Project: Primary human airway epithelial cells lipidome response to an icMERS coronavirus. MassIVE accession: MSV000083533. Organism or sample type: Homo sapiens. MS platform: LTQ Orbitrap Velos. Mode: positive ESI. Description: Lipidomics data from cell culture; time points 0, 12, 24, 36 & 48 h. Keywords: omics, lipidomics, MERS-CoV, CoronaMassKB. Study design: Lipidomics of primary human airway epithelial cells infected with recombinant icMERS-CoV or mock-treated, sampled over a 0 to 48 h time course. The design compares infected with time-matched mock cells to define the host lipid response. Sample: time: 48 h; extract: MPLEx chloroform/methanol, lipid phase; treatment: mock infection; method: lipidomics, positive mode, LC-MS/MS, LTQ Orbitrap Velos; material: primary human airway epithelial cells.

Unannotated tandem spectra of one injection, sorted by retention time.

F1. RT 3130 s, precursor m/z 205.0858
- >50%: 149.061 187.206
- 10-50%: 138.000 145.116 161.140 177.177
- <10%: 147.157 164.022 186.211

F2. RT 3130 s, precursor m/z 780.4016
- >50%: 184.073
- 10-50%: 102.128 146.981 222.013 597.484
- <10%: 575.500 596.468 647.423 721.478

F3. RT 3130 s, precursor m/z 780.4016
- >50%: 721.552
- 10-50%: 183.976 597.535 647.448 720.516 734.520
- <10%: 221.970 390.244 596.522 679.496 719.512 722.606 761.829 762.562 763.525

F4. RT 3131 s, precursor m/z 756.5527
- >50%: 184.018
- 10-50%: 697.509
- <10%: 460.471 573.536 597.640

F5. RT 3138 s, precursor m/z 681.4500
- >50%: 607.381 663.444
- 10-50%: 550.315 551.318 606.378
- <10%: 494.251 495.257 496.268 497.271 549.314 552.330 553.334 605.376 609.396 625.385 681.446

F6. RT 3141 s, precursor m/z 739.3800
- >50%: 722.458
- 10-50%: 721.836
- <10%: 365.355 680.475 720.978

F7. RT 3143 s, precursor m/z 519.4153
- >50%: 501.467
- 10-50%: 461.474 502.444
- <10%: 236.174 237.136 253.260 384.431 385.409 400.443 407.402 431.355 435.423 445.508 459.384 463.380 474.460 491.436 503.174

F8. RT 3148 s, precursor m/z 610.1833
- >50%: 285.009 355.069
- 10-50%: 149.045 167.055 221.084 239.094 266.998 281.051 299.061 344.976 400.984 418.994
- <10%: 225.042 268.977 326.965 339.037 359.027 415.035

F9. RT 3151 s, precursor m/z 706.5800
- >50%: 184.073
- 10-50%: 185.077 186.077
- <10%: 187.080

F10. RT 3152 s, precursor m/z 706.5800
- >50%: 184.047
- 10-50%: 185.024 185.998 688.655
- <10%: 186.950 687.696

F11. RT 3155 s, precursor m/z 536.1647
- >50%: 149.045 281.051 299.061
- 10-50%: 167.055 344.976 359.028 415.036 423.172 479.234
- <10%: 221.084 223.063 225.043 239.095 326.965 341.017 355.070 424.175 480.238

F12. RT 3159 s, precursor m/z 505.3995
- >50%: 487.579
- 10-50%: 223.183 417.421 419.398 429.394 447.407 488.521 496.933
- <10%: 173.199 239.184 245.284 267.229 283.100 383.386 415.715 431.434 454.408 473.409

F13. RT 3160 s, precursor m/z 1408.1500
- >50%: 703.637 704.666 705.635 887.708
- 10-50%: 886.736 888.716
- <10%: 686.745 717.682 718.700 719.745

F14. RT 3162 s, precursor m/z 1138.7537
- >50%: 729.305 731.524 785.420 841.516
- 10-50%: 563.288 619.357 675.460 784.720 787.596 840.691 843.555 897.417
- <10%: 783.405 786.256 896.179 952.974 953.600

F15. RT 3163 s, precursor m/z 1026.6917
- >50%: 540.575
- 10-50%: 522.666 702.699 864.734
- <10%: 504.685 541.291 863.580 966.889 1008.767

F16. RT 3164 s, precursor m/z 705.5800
- >50%: 184.073
- 10-50%: 185.077 186.077
- <10%: 125.000

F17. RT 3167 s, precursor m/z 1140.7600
- >50%: 730.384 731.493 733.555 786.490 787.573 843.556
- 10-50%: 564.294 619.394 620.442 676.535 677.559 729.543 732.512 785.320 841.485 842.503 898.393 899.421

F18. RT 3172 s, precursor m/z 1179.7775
- >50%: 772.687 928.815 1059.835 1129.032 1162.879
- 10-50%: 368.712 579.485 725.781 727.666 811.599 814.659 826.454 848.202 994.692 1091.988 1094.260 1130.027 1144.955

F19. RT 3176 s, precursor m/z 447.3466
- >50%: 141.066 289.110
- 10-50%: 85.099 99.097 307.175
- <10%: 148.978 288.006 429.473 431.175

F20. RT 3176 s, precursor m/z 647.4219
- >50%: 535.297 591.360 647.423
- <10%: 479.235

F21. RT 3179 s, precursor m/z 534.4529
- >50%: 479.309 516.513
- 10-50%: 502.506 517.528
- <10%: 123.047 236.170 237.156 268.272 347.265 414.252 447.381 474.455 476.476 488.652 498.686 499.482 504.541 506.610

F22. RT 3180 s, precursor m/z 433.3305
- >50%: 127.122 141.054 275.092 289.233 320.974 415.435
- 10-50%: 85.092 99.126 149.032 293.206 307.229 322.988 416.335
- <10%: 123.141 137.071 288.292 319.150 345.146

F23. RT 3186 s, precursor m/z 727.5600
- >50%: 543.493 544.496 667.485 668.489
- 10-50%: 146.981 542.490 727.560
- <10%: 522.515 666.482

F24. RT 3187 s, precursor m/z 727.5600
- >50%: 667.641 668.571
- 10-50%: 666.731
- <10%: 543.609

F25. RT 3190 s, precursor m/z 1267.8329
- >50%: 1097.639 1153.909
- 10-50%: 1041.588 1205.306 1209.889
- <10%: 747.878 754.433 777.542 949.470 985.656 1084.744 1098.384 1152.022 1152.891 1179.568 1211.907 1224.089 1249.559

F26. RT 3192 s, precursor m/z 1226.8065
- >50%: 929.650 985.710 1041.781
- 10-50%: 583.275 731.571 754.628 819.745 928.862 1023.855 1041.060 1097.654 1154.044 1209.119
- <10%: 912.573 984.603 989.293 1166.849 1167.768

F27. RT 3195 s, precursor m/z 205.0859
- >50%: 98.044 149.133 159.117 187.114

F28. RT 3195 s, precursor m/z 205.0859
- >50%: 149.084
- 10-50%: 145.020 147.132 163.941 187.140
- <10%: 95.103 121.119 135.123 138.823 163.128 177.102

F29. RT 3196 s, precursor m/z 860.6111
- >50%: 603.591 675.687 773.565
- 10-50%: 258.006 282.941 470.439 578.596 589.618 600.651 725.703 740.666 759.640 778.596 800.486 801.706 842.733 843.706
- <10%: 726.682

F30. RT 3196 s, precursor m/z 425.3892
- >50%: 407.387
- 10-50%: 365.299 379.400 383.453
